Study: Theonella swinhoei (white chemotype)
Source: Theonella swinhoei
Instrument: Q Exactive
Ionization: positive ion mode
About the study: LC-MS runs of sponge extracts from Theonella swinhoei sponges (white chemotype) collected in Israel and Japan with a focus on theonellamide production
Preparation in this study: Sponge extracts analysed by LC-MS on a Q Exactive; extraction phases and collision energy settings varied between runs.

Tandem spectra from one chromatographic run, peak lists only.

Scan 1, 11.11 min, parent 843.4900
828.438; 14 / 800.440; 6 / 562.301; 12 / 544.285; 10 / 517.278; 17 / 448.257; 13 / 434.240; 37 / 202.101; 5 / 201.098; 100 / 175.119; 13

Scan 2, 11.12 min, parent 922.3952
640.930; 1 / 202.101; 9 / 201.098; 100 / 175.119; 11 / 130.098; 2 / 115.087; 2 / 114.055; 2 / 112.087; 5 / 100.113; 5 / 70.066; 11

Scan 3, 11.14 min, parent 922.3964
202.102; 11 / 201.098; 100 / 175.119; 10 / 159.077; 2 / 130.098; 2 / 116.071; 2 / 112.087; 5 / 100.113; 4 / 92.106; 5 / 70.066; 10

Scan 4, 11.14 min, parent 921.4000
202.102; 6 / 201.098; 100 / 175.119; 12 / 159.077; 3 / 130.098; 4 / 116.071; 3 / 114.055; 3 / 112.087; 4 / 100.113; 5 / 70.066; 11

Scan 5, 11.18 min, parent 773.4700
390.375; 3 / 202.101; 11 / 201.098; 100 / 175.119; 11 / 148.857; 2 / 130.098; 3 / 114.055; 2 / 98.126; 3 / 92.112; 7 / 70.066; 12

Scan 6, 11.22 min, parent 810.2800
552.426; 12 / 214.005; 10 / 210.100; 10 / 209.096; 100 / 194.073; 9 / 191.085; 10 / 181.101; 66 / 166.078; 34 / 165.069; 13 / 120.081; 63

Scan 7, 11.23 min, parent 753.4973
202.102; 11 / 201.098; 100 / 175.119; 12 / 159.077; 2 / 130.098; 3 / 114.056; 3 / 112.087; 4 / 100.113; 2 / 84.081; 3 / 70.066; 8

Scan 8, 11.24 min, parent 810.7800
601.363; 17 / 400.417; 9 / 234.087; 9 / 211.083; 10 / 209.096; 100 / 201.099; 9 / 194.073; 9 / 181.101; 55 / 166.078; 40 / 120.081; 55

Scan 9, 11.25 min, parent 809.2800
601.371; 11 / 341.120; 9 / 226.123; 10 / 210.100; 16 / 209.096; 100 / 194.073; 14 / 181.102; 59 / 166.078; 35 / 165.069; 14 / 120.081; 78

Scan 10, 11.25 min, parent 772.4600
202.101; 12 / 201.098; 100 / 175.118; 9 / 84.082; 3 / 70.066; 12

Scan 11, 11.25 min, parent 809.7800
601.362; 8 / 341.120; 11 / 226.123; 8 / 210.100; 14 / 209.096; 100 / 191.086; 9 / 181.101; 67 / 166.078; 35 / 165.070; 26 / 120.081; 69

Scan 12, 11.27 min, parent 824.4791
516.921; 5 / 201.099; 100 / 177.070; 5 / 175.120; 17 / 173.027; 4 / 121.987; 4 / 112.088; 4 / 92.113; 14

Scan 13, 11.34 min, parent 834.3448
832.452; 100 / 787.429; 33 / 531.276; 72 / 530.274; 42 / 504.266; 51 / 435.243; 100 / 434.240; 73 / 209.096; 87 / 181.101; 63 / 166.078; 46

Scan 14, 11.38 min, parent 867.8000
657.096; 10 / 394.439; 11 / 373.275; 9 / 226.122; 10 / 209.096; 100 / 194.073; 14 / 191.086; 12 / 181.101; 68 / 166.078; 80 / 165.070; 34

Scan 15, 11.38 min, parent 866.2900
457.111; 9 / 226.124; 14 / 212.007; 9 / 209.097; 100 / 194.073; 18 / 191.085; 10 / 181.102; 69 / 166.078; 68 / 165.070; 18 / 120.081; 10

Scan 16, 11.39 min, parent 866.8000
226.123; 11 / 212.107; 8 / 210.100; 14 / 209.096; 100 / 194.073; 24 / 191.085; 12 / 181.101; 79 / 166.077; 46 / 165.070; 34 / 120.081; 9

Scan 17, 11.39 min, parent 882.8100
226.123; 32 / 210.100; 16 / 209.096; 100 / 194.073; 26 / 191.086; 7 / 184.112; 16 / 182.105; 6 / 181.101; 78 / 166.078; 55 / 165.070; 32

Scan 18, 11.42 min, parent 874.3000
226.123; 13 / 210.100; 17 / 209.096; 100 / 194.073; 24 / 191.085; 15 / 182.105; 10 / 181.101; 75 / 167.081; 9 / 166.078; 58 / 165.070; 38

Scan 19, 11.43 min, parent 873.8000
226.123; 10 / 210.100; 16 / 209.096; 100 / 194.073; 22 / 191.086; 15 / 182.105; 12 / 181.101; 75 / 167.081; 9 / 166.078; 56 / 165.070; 36

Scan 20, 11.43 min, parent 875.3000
226.123; 11 / 210.100; 19 / 209.096; 100 / 194.073; 24 / 191.086; 16 / 182.105; 13 / 181.101; 79 / 167.081; 11 / 166.078; 61 / 165.070; 41

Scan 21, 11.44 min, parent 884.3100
226.123; 20 / 210.100; 20 / 209.096; 100 / 194.073; 23 / 191.086; 15 / 182.105; 13 / 181.101; 74 / 167.082; 11 / 166.078; 57 / 165.070; 41

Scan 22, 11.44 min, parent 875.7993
226.123; 12 / 210.100; 23 / 209.096; 100 / 194.073; 25 / 191.086; 15 / 182.105; 16 / 181.101; 72 / 167.081; 13 / 166.078; 61 / 165.070; 41

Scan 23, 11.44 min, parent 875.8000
226.122; 11 / 210.099; 22 / 209.096; 100 / 194.073; 23 / 191.085; 15 / 182.105; 15 / 181.101; 77 / 167.081; 12 / 166.078; 61 / 165.070; 40

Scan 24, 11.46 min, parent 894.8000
351.135; 14 / 226.123; 30 / 210.100; 19 / 209.096; 100 / 194.072; 15 / 184.113; 16 / 182.105; 7 / 181.101; 55 / 166.078; 31 / 165.070; 17

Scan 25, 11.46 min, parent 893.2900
226.123; 32 / 210.100; 13 / 209.096; 100 / 207.113; 5 / 194.073; 14 / 184.113; 13 / 181.101; 53 / 166.078; 29 / 165.070; 17 / 129.070; 5

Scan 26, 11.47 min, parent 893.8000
226.122; 39 / 210.099; 21 / 209.096; 100 / 194.073; 17 / 184.112; 18 / 182.105; 6 / 181.101; 69 / 166.078; 25 / 165.070; 18 / 129.070; 6

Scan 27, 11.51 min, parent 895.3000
351.134; 18 / 226.123; 40 / 210.100; 14 / 209.096; 100 / 194.073; 13 / 184.112; 7 / 181.101; 61 / 167.084; 7 / 166.078; 37 / 165.070; 19

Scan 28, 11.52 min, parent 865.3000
226.123; 8 / 219.092; 9 / 210.100; 12 / 209.096; 100 / 194.073; 22 / 191.085; 11 / 181.101; 68 / 166.078; 50 / 165.070; 24 / 120.081; 9

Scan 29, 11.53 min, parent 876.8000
226.123; 13 / 210.100; 32 / 209.096; 100 / 194.073; 25 / 191.086; 15 / 182.105; 21 / 181.101; 81 / 167.081; 17 / 166.078; 68 / 165.070; 41

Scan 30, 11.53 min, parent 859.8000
219.092; 10 / 210.099; 26 / 209.096; 100 / 201.098; 12 / 194.072; 21 / 191.085; 11 / 181.101; 68 / 166.078; 57 / 165.070; 38 / 120.081; 9

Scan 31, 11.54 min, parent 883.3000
226.123; 16 / 219.092; 8 / 210.100; 17 / 209.096; 100 / 194.073; 23 / 191.086; 14 / 182.105; 12 / 181.101; 74 / 166.078; 54 / 165.070; 33

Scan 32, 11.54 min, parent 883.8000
226.123; 17 / 210.100; 19 / 209.096; 100 / 194.073; 23 / 191.086; 13 / 182.105; 13 / 181.101; 72 / 167.082; 10 / 166.078; 57 / 165.070; 34

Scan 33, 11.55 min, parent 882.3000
226.123; 16 / 219.092; 8 / 210.100; 15 / 209.096; 100 / 194.073; 20 / 191.086; 13 / 182.105; 10 / 181.101; 71 / 166.078; 53 / 165.070; 31

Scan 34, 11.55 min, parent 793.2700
219.092; 10 / 210.100; 16 / 209.096; 100 / 194.073; 22 / 191.085; 13 / 182.105; 14 / 181.101; 66 / 166.078; 56 / 165.070; 25 / 120.081; 10

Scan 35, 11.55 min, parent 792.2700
219.092; 11 / 210.100; 15 / 209.096; 100 / 194.073; 23 / 191.086; 12 / 182.105; 11 / 181.101; 74 / 166.078; 49 / 165.070; 28 / 120.081; 11

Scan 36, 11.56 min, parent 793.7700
226.123; 9 / 210.100; 17 / 209.096; 100 / 194.073; 23 / 191.086; 17 / 182.105; 13 / 181.101; 69 / 166.078; 53 / 165.070; 28 / 120.081; 10

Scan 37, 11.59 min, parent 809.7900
635.358; 13 / 226.123; 14 / 210.100; 14 / 209.096; 100 / 194.073; 19 / 191.086; 12 / 182.105; 11 / 181.101; 65 / 166.078; 39 / 165.070; 22

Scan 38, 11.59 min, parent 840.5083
819.423; 3 / 787.965; 3 / 740.510; 3 / 496.651; 3 / 202.100; 5 / 201.098; 100 / 175.119; 11 / 114.055; 3 / 100.112; 3 / 70.066; 10

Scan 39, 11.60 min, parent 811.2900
226.123; 15 / 210.099; 20 / 209.096; 100 / 194.073; 23 / 191.086; 15 / 182.105; 12 / 181.101; 82 / 166.078; 53 / 165.070; 28 / 120.081; 13

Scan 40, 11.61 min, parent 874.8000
226.123; 12 / 219.092; 10 / 210.100; 20 / 209.096; 100 / 194.073; 26 / 191.086; 15 / 182.105; 13 / 181.101; 75 / 166.078; 59 / 165.070; 33

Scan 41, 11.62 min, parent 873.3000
226.122; 11 / 219.092; 8 / 210.100; 11 / 209.096; 100 / 194.073; 23 / 191.085; 13 / 182.105; 8 / 181.101; 71 / 166.078; 53 / 165.070; 28

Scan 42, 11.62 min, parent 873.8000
226.123; 11 / 219.092; 10 / 210.099; 17 / 209.096; 100 / 194.073; 24 / 191.086; 15 / 182.105; 11 / 181.101; 73 / 166.078; 56 / 165.070; 37

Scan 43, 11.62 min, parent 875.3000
226.122; 10 / 219.092; 10 / 210.100; 19 / 209.096; 100 / 194.073; 23 / 191.086; 13 / 181.101; 76 / 167.081; 10 / 166.078; 56 / 165.070; 34

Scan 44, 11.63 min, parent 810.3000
226.123; 17 / 219.091; 9 / 210.100; 17 / 209.096; 100 / 194.073; 21 / 191.085; 12 / 181.101; 70 / 166.078; 44 / 165.070; 26 / 120.081; 12

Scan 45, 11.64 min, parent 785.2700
210.100; 9 / 209.096; 100 / 201.098; 54 / 194.073; 22 / 191.086; 21 / 182.105; 6 / 181.101; 73 / 166.078; 50 / 165.070; 29 / 120.081; 6

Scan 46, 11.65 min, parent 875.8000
226.123; 7 / 210.099; 17 / 209.096; 100 / 194.073; 26 / 191.085; 9 / 182.104; 9 / 181.101; 68 / 167.081; 7 / 166.078; 69 / 165.070; 44

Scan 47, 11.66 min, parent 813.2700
226.123; 21 / 214.005; 6 / 210.099; 20 / 209.096; 100 / 194.073; 16 / 182.105; 17 / 181.101; 57 / 166.078; 40 / 165.070; 23 / 120.081; 22

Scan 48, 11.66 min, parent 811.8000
226.123; 17 / 210.100; 16 / 209.096; 100 / 194.073; 16 / 191.085; 13 / 182.104; 13 / 181.101; 69 / 166.078; 43 / 165.070; 24 / 120.081; 15

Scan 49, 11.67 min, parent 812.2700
226.123; 16 / 219.092; 12 / 210.100; 19 / 209.096; 100 / 194.073; 17 / 182.105; 14 / 181.101; 68 / 166.078; 44 / 165.070; 23 / 120.081; 13

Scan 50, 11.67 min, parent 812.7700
226.123; 20 / 210.100; 33 / 209.096; 100 / 194.073; 25 / 182.105; 18 / 181.101; 90 / 167.082; 9 / 166.078; 44 / 165.070; 23 / 120.081; 24

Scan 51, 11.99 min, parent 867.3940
472.933; 2 / 452.870; 2 / 262.990; 2 / 202.102; 11 / 201.098; 100 / 175.119; 4 / 130.096; 2 / 112.087; 2 / 92.112; 8 / 70.066; 10

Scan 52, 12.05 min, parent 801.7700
678.585; 9 / 277.087; 8 / 226.122; 14 / 209.096; 100 / 194.073; 13 / 184.112; 10 / 181.101; 51 / 166.078; 41 / 165.070; 16 / 120.081; 18

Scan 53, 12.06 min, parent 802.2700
754.586; 9 / 210.100; 10 / 209.096; 100 / 201.098; 9 / 194.073; 13 / 182.104; 11 / 181.101; 79 / 166.078; 38 / 165.070; 16 / 120.081; 32

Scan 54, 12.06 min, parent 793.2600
779.539; 8 / 226.123; 10 / 209.096; 100 / 194.073; 11 / 182.105; 7 / 181.101; 77 / 167.082; 8 / 166.078; 49 / 165.070; 27 / 120.081; 26

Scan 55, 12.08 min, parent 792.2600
226.122; 11 / 214.004; 7 / 210.100; 12 / 209.096; 100 / 194.073; 10 / 184.112; 10 / 181.102; 80 / 166.078; 51 / 165.070; 30 / 120.081; 32

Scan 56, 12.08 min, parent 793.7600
214.005; 10 / 210.101; 11 / 209.096; 100 / 194.073; 28 / 191.086; 10 / 182.105; 10 / 181.101; 76 / 166.078; 52 / 165.070; 30 / 120.081; 30

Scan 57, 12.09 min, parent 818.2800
226.125; 7 / 214.005; 6 / 212.006; 6 / 209.096; 100 / 194.073; 11 / 184.112; 5 / 181.101; 38 / 166.078; 24 / 165.070; 19 / 120.081; 26

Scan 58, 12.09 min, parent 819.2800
226.123; 13 / 219.092; 9 / 212.008; 8 / 210.100; 21 / 209.096; 100 / 194.073; 22 / 181.101; 62 / 166.078; 32 / 165.070; 22 / 120.081; 11

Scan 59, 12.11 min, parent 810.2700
410.105; 7 / 226.122; 10 / 210.099; 23 / 209.096; 100 / 201.099; 27 / 184.112; 6 / 181.101; 56 / 166.078; 35 / 165.070; 13 / 120.081; 12

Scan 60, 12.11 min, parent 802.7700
226.123; 8 / 210.099; 21 / 209.096; 100 / 194.073; 17 / 191.086; 9 / 182.105; 8 / 181.101; 66 / 166.078; 45 / 165.070; 20 / 120.081; 31
